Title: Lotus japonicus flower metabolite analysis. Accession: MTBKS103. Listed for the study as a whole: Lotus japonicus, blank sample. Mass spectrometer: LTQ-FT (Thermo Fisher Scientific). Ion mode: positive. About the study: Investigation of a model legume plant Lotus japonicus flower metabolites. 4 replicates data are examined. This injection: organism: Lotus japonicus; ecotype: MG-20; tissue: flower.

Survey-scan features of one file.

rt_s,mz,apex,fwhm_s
1780,744.184,8.1e3,6
1781,521.203,1.9e4,11
1784,886.266,5.5e4,8
1784,903.292,4.3e4,7
1784,908.248,4.3e4,9
1784,279.155,1.0e4,6
1784,416.286,7.8e3,13
1784,765.188,1.6e4,7
1785,305.159,2.1e4,4
1785,391.285,1.6e4,40
1786,402.253,1.7e4,8
1786,305.171,1.7e4,3
1786,561.197,1.6e4,8
1787,275.105,4.7e4,3
1787,460.312,8.9e3,5
1787,404.156,4.1e4,8
1787,700.284,2.2e4,8
1788,579.171,6.8e3,3
1789,253.220,9.0e3,12
1789,239.149,5.2e3,6
1790,859.254,3.6e4,12
1790,787.232,3.1e4,7
1790,436.343,1.5e4,27
1790,342.166,1.2e4,5
1790,649.137,6.9e3,5
1791,548.199,4.7e4,9
1791,283.175,6.1e3,10
1792,375.126,3.6e4,9
1792,860.257,1.6e4,6
1793,549.202,1.2e4,7
1793,353.145,1.8e4,11
1795,437.098,8.8e3,7
1796,277.140,6.5e4,67
1796,416.285,1.0e4,9
1797,294.259,1.6e4,4
1797,481.099,6.8e3,4
1797,722.311,4.9e3,4
1797,250.210,1.6e4,4
1797,496.240,2.2e4,8
1797,408.224,1.4e4,10
